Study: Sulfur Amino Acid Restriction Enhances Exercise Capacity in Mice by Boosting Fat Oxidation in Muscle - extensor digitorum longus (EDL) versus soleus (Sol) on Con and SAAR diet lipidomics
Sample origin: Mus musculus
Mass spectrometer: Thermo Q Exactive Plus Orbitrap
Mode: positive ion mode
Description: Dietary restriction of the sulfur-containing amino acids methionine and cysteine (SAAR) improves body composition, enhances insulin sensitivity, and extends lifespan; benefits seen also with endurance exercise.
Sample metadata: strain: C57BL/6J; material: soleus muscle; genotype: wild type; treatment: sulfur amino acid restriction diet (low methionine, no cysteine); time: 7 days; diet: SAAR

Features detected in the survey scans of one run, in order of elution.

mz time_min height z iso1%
938.762 15.58 1.0e6 1 84
617.513 15.58 8.7e5 1 43
798.636 15.58 8.1e5 - -
337.273 15.58 7.9e5 - -
818.566 15.58 7.5e5 1 45
665.595 15.58 7.4e5 - -
729.649 15.58 6.6e5 1 42
376.211 15.58 6.2e5 - -
394.222 15.58 5.8e5 - -
918.738 15.58 3.8e5 1 71
865.650 15.60 2.7e6 1 32
532.439 15.60 1.8e6 - -
515.412 15.60 1.3e6 - -
876.646 15.60 6.0e5 1 66
892.693 15.60 5.8e5 - -
775.668 15.60 4.2e5 - -
814.534 15.60 3.8e5 - -
708.576 15.60 3.5e5 - -
808.563 15.62 2.5e6 1 66
804.568 15.62 1.2e6 1 54
789.531 15.62 6.4e5 - -
921.727 15.62 3.9e5 - -
756.625 15.62 3.8e5 - -
591.346 15.62 3.4e5 - -
662.900 15.65 2.0e6 - -
794.546 15.65 1.4e6 - -
694.494 15.65 8.0e5 - -
836.592 15.65 7.8e5 1 65
738.522 15.65 6.9e5 - -
806.619 15.65 5.9e5 - -
802.536 15.65 5.2e5 - -
791.555 15.65 4.8e5 - -
761.500 15.65 4.5e5 - -
307.109 15.67 2.9e6 1 18
707.604 15.67 2.9e6 1 45
499.260 15.67 2.9e6 1 49
778.552 15.67 1.9e6 - -
790.573 15.67 1.8e6 1 47
772.620 15.67 1.6e6 1 59
718.610 15.67 1.6e6 - -
704.630 15.67 1.3e6 1 29
819.694 15.67 9.6e5 1 49
825.682 15.67 6.7e5 - -
765.250 15.67 6.5e5 - -
665.096 15.67 5.6e5 - -
735.572 15.67 5.4e5 - -
648.427 15.67 5.1e5 - -
763.902 15.67 4.7e5 - -
309.067 15.67 4.1e5 - -
663.205 15.67 4.0e5 - -
439.497 15.67 3.8e5 - -
664.002 15.69 3.4e6 1 49
792.603 15.69 3.2e6 1 53
443.197 15.69 1.9e6 1 29
387.135 15.69 1.4e6 1 35
751.217 15.69 7.4e5 1 60
633.401 15.69 6.6e5 - -
809.587 15.69 6.2e5 - -
681.047 15.69 5.9e5 1 62
667.446 15.69 5.2e5 - -
794.584 15.69 4.9e5 - -
363.171 15.72 2.0e6 1 28
611.385 15.72 1.4e6 1 48
795.551 15.72 1.0e6 - -
852.645 15.72 7.0e5 1 69
311.103 15.72 6.3e5 - -
552.304 15.72 5.3e5 - -
668.451 15.72 5.0e5 - -
661.822 15.72 4.4e5 - -
495.618 15.72 4.3e5 - -
555.323 15.74 3.5e6 1 35
704.558 15.74 3.3e6 1 43
667.463 15.74 3.1e6 - -
761.528 15.74 2.3e6 - -
796.563 15.74 2.1e6 1 74
846.598 15.74 1.2e6 1 47
749.536 15.74 8.3e5 - -
779.555 15.74 8.3e5 - -
701.409 15.74 5.9e5 - -
679.915 15.74 4.8e5 1 41
739.573 15.74 4.2e5 - -
662.913 15.76 2.5e6 1 44
823.581 15.76 1.1e6 - -
850.608 15.76 7.3e5 - -
711.519 15.76 4.4e5 - -
786.520 15.76 4.0e5 - -
800.536 15.79 9.5e5 - -
790.552 15.79 8.5e5 1 61
749.906 15.79 6.3e5 1 62
549.487 15.79 5.8e5 - -
706.574 15.79 4.4e5 - -
806.640 15.79 3.4e5 - -
841.650 15.81 2.0e6 1 31
782.649 15.81 1.9e6 1 55
801.534 15.81 8.6e5 - -
551.305 15.81 8.3e5 - -
822.597 15.81 7.0e5 1 74
812.945 15.81 6.3e5 - -
920.724 15.81 5.3e5 - -
454.367 15.81 4.8e5 - -
822.577 15.83 1.8e6 - -
663.992 15.83 1.1e6 1 51
523.435 15.83 8.7e5 1 43
787.515 15.83 4.4e5 - -
872.716 15.83 4.2e5 - -
667.612 15.86 1.0e6 - -
814.419 15.86 4.8e5 - -
751.209 15.86 4.8e5 - -
893.697 15.86 3.7e5 - -
496.231 15.86 3.6e5 - -
810.569 15.86 3.4e5 - -
282.278 15.90 8.5e5 - -
964.780 15.90 7.9e5 1 55
310.310 15.90 7.1e5 - -
794.615 15.90 6.1e5 - -
808.665 15.90 5.6e5 1 48
311.257 15.90 5.4e5 - -
580.566 15.90 5.1e5 1 40
539.445 15.90 4.5e5 1 34
702.319 15.90 4.4e5 - -
744.625 15.90 3.7e5 - -
572.524 15.90 3.7e5 - -
792.589 15.90 3.5e5 - -
826.675 15.93 2.2e6 1 53
844.644 15.93 1.2e6 1 70
624.519 15.93 1.1e6 1 45
593.514 15.93 8.8e5 1 43
652.671 15.93 8.5e5 1 50
918.738 15.93 6.5e5 1 64
699.602 15.93 5.9e5 - -
666.685 15.93 4.3e5 1 51
568.566 15.93 4.0e5 - -
615.495 15.95 3.3e6 1 37
575.503 15.95 3.0e6 1 42
313.273 15.95 2.9e6 1 23
337.273 15.95 2.1e6 1 24
944.754 15.95 1.4e6 1 69
866.662 15.95 1.0e6 1 49
732.590 15.95 6.2e5 - -
638.572 15.95 6.0e5 - -
733.594 15.95 5.0e5 - -
758.221 15.97 3.2e6 1 65
480.513 15.97 1.5e6 1 33
848.650 15.97 1.2e6 1 71
838.628 15.97 1.1e6 1 52
802.571 15.97 7.0e5 1 51
692.618 15.97 5.9e5 1 46
798.600 15.97 5.0e5 1 53
677.468 16.00 1.4e6 1 44
710.592 16.00 8.7e5 1 50
493.497 16.00 6.2e5 1 41
940.780 16.00 4.7e5 1 56
744.680 16.00 3.7e5 - -
782.605 16.02 2.0e6 1 56
748.585 16.02 1.6e6 1 45
515.338 16.02 1.1e6 1 37
689.511 16.02 1.0e6 1 47
507.440 16.02 9.5e5 1 40
824.650 16.02 9.5e5 1 56
839.699 16.02 9.3e5 1 58
479.482 16.02 5.2e5 - -
634.649 16.02 3.5e5 - -
833.709 16.04 1.3e6 1 53
874.668 16.04 9.3e5 1 74
806.647 16.04 8.5e5 1 52
598.540 16.04 8.4e5 1 39
734.738 16.04 7.6e5 1 53
465.264 16.04 7.5e5 1 31
734.570 16.04 6.7e5 1 57
445.367 16.04 5.9e5 - -
766.654 16.04 4.4e5 1 65
966.795 16.04 3.8e5 1 60
826.571 16.07 1.1e6 1 53
762.623 16.07 7.7e5 1 59
664.586 16.07 5.1e5 - -
842.662 16.09 2.4e6 1 54
339.289 16.09 2.0e6 1 21
619.529 16.09 1.7e6 1 44
832.662 16.09 1.1e6 1 43
792.670 16.09 6.6e5 1 53
718.634 16.09 5.8e5 1 54
665.510 16.09 4.5e5 1 38
837.681 16.09 3.8e5 - -
649.660 16.11 2.4e6 1 47
601.519 16.11 1.7e6 1 43
650.535 16.11 1.4e6 1 37
501.430 16.11 8.0e5 1 36
564.498 16.11 6.0e5 - -
736.765 16.11 5.5e5 1 51
850.667 16.11 4.8e5 1 78
637.623 16.11 4.0e5 - -
429.372 16.14 2.9e6 1 25
756.589 16.14 1.7e6 1 45
830.605 16.14 1.6e6 1 43
985.881 16.14 9.8e5 - -
523.435 16.14 8.3e5 1 32
645.654 16.14 4.4e5 - -
939.848 16.16 1.6e6 1 69
947.910 16.16 1.1e6 1 63
259.169 16.16 5.0e5 - -
628.493 16.16 4.3e5 1 61
827.699 16.18 3.4e6 1 56
814.675 16.18 3.2e6 1 61
796.665 16.18 1.1e6 1 48
647.669 16.18 5.8e5 - -
806.603 16.20 3.4e6 1 49
664.695 16.20 1.8e6 1 49
624.556 16.20 1.0e6 - -
836.657 16.20 9.1e5 1 41
710.571 16.20 4.0e5 - -
804.646 16.20 3.9e5 - -
382.346 16.20 3.8e5 - -
742.619 16.20 3.4e5 - -
768.733 16.23 7.2e5 1 58
800.616 16.23 6.4e5 - -
758.606 16.23 6.2e5 1 49
714.685 16.23 6.0e5 1 50
890.662 16.23 5.8e5 1 56
828.587 16.23 3.7e5 1 61
594.581 16.25 2.2e6 1 41
520.472 16.25 1.5e6 1 31
742.718 16.25 9.8e5 1 54
576.571 16.25 9.5e5 1 39
698.255 16.25 8.5e5 1 64
786.681 16.25 6.6e5 1 41
727.682 16.25 5.0e5 1 44
916.678 16.25 4.0e5 1 69
591.495 16.27 2.8e6 1 38
770.748 16.27 2.3e6 1 53
569.514 16.27 1.5e6 1 34
600.519 16.27 1.4e6 - -
742.588 16.27 1.2e6 1 57
788.639 16.27 1.0e6 1 52
668.617 16.27 9.8e5 - -
614.572 16.27 6.0e5 - -
597.428 16.27 5.7e5 - -
625.559 16.27 3.9e5 - -
774.637 16.27 3.6e5 - -
750.622 16.27 3.6e5 - -
868.678 16.30 1.1e6 1 56
524.540 16.30 7.1e5 1 39
691.484 16.30 6.1e5 1 58
739.703 16.30 4.0e5 1 54
593.467 16.32 2.8e6 1 37
776.652 16.32 1.9e6 1 51
507.513 16.32 1.3e6 1 35
756.634 16.32 1.1e6 1 50
386.341 16.32 9.0e5 1 27
808.621 16.32 7.6e5 1 55
830.663 16.32 6.4e5 1 58
680.572 16.32 4.5e5 1 46
738.624 16.35 1.4e6 1 48
830.707 16.35 8.4e5 1 48
508.415 16.35 5.0e5 - -
494.529 16.35 4.6e5 - -
965.864 16.35 3.9e5 1 73
486.394 16.37 2.6e6 1 34
798.681 16.37 2.5e6 1 57
804.703 16.37 1.0e6 1 29
820.662 16.37 7.6e5 1 52
892.723 16.37 6.7e5 1 57
491.409 16.37 6.4e5 1 39
848.615 16.37 5.3e5 1 52
547.472 16.37 5.0e5 1 35
682.635 16.37 4.5e5 1 50
780.670 16.37 4.0e5 - -
595.529 16.39 3.3e6 1 45
694.634 16.39 1.8e6 1 44
676.550 16.39 1.6e6 1 42
640.587 16.39 1.5e6 1 44
735.437 16.39 5.2e5 1 41
633.485 16.39 4.8e5 - -
490.389 16.39 4.1e5 - -
942.739 16.39 3.9e5 1 47
832.239 16.42 3.0e6 1 73
708.611 16.42 5.8e5 - -
824.615 16.42 3.7e5 - -
814.689 16.42 3.4e5 - -
802.668 16.44 1.8e6 1 55
620.597 16.44 1.2e6 1 44
732.589 16.44 8.9e5 1 43
782.649 16.44 4.1e5 - -
602.586 16.46 4.9e5 - -
564.498 16.49 1.4e6 1 33
521.529 16.49 1.4e6 1 35
627.451 16.49 1.3e6 1 45
719.515 16.49 8.6e5 - -
537.535 16.49 7.9e5 - -
538.555 16.49 7.8e5 1 41
642.545 16.49 7.4e5 1 46
392.287 16.51 1.2e6 - -
658.596 16.51 9.9e5 1 26
596.597 16.51 5.6e5 1 56
648.629 16.51 4.1e5 1 57
664.550 16.51 3.4e5 - -
628.602 16.53 1.8e6 1 50
841.714 16.53 1.7e6 1 60
529.353 16.53 1.0e6 1 38
644.560 16.53 6.5e5 1 48
587.456 16.53 4.7e5 - -
714.658 16.53 4.3e5 - -
764.638 16.55 2.9e6 1 52
531.407 16.55 2.6e6 1 33
621.544 16.55 1.3e6 1 46
666.639 16.55 7.6e5 1 53
668.595 16.55 3.9e5 - -
643.526 16.58 2.8e6 1 45
758.605 16.58 1.6e6 1 42
818.663 16.58 1.4e6 1 41
730.351 16.58 1.4e6 1 32
720.649 16.58 1.2e6 1 45
807.474 16.58 1.2e6 1 35
822.681 16.58 4.0e5 1 73
779.593 16.58 3.9e5 - -
640.623 16.58 3.6e5 - -
912.748 16.58 3.5e5 1 59
680.702 16.60 2.2e6 1 46
666.602 16.60 1.3e6 - -
608.597 16.60 1.3e6 1 44
918.739 16.60 1.2e6 1 59
694.718 16.60 1.2e6 1 49
691.526 16.60 1.2e6 1 40
848.696 16.60 1.0e6 1 55
535.883 16.60 9.0e5 - -
760.621 16.60 7.5e5 1 59
600.556 16.60 6.9e5 1 43
938.765 16.60 6.8e5 1 69
708.649 16.60 6.7e5 1 43
848.667 16.60 6.4e5 - -
666.687 16.60 5.6e5 - -
808.665 16.60 5.2e5 1 57
856.679 16.60 5.0e5 1 71
877.731 16.60 3.4e5 - -
702.567 16.62 1.6e6 1 43
744.649 16.62 9.1e5 1 44
734.629 16.62 9.0e5 1 46
598.939 16.62 6.6e5 - -
580.545 16.62 6.2e5 - -
590.586 16.62 4.3e5 - -
667.526 16.65 3.0e6 1 44
341.304 16.65 2.5e6 1 23
645.545 16.65 1.6e6 1 44
947.910 16.65 1.6e6 1 59
722.629 16.65 1.3e6 1 53
690.603 16.65 7.2e5 1 56
337.273 16.65 5.9e5 - -
680.582 16.65 5.8e5 1 42
732.648 16.65 4.8e5 1 52
736.752 16.65 4.2e5 - -
868.723 16.65 3.9e5 1 71
736.646 16.65 3.6e5 - -
712.586 16.67 9.9e5 1 52
657.506 16.67 5.4e5 1 46
595.650 16.69 9.4e5 1 51
567.477 16.69 6.9e5 1 38
726.623 16.69 3.9e5 - -
790.655 16.72 3.4e6 1 52
809.584 16.72 2.0e6 1 37
794.685 16.72 1.7e6 1 57
719.515 16.72 1.6e6 1 48
910.704 16.72 1.1e6 1 58
772.273 16.72 9.5e5 1 67
819.721 16.72 7.2e5 - -
555.889 16.72 5.8e5 - -
462.430 16.72 5.5e5 - -
571.354 16.72 4.8e5 - -
826.610 16.72 4.2e5 1 68
609.665 16.72 4.1e5 - -
853.691 16.72 4.1e5 - -
846.862 16.72 4.0e5 1 76
484.378 16.72 3.7e5 - -
806.620 16.74 2.1e6 1 59
896.689 16.74 1.6e6 1 63
820.636 16.74 1.5e6 1 59
626.571 16.74 1.2e6 1 42
964.781 16.74 5.7e5 1 66
776.784 16.74 5.4e5 1 52
676.696 16.74 3.6e5 - -
688.587 16.76 3.4e6 1 49
634.613 16.76 1.8e6 1 48
944.754 16.76 1.4e6 1 66
310.310 16.76 7.1e5 - -
929.763 16.76 6.5e5 - -
903.747 16.76 5.6e5 - -
508.517 16.76 4.4e5 - -
984.906 16.76 3.9e5 1 71
894.739 16.79 2.2e6 1 63
669.333 16.79 1.9e6 - -
640.551 16.79 7.4e5 1 41
760.644 16.79 6.7e5 1 50
616.602 16.79 6.5e5 1 44
774.316 16.79 5.4e5 - -
934.734 16.79 4.9e5 1 67
688.209 16.81 1.3e6 - -
879.747 16.81 8.9e5 - -
752.639 16.81 7.1e5 1 52
642.509 16.81 6.9e5 1 47
706.597 16.81 5.3e5 - -
851.696 16.81 4.7e5 - -
523.508 16.81 4.4e5 - -
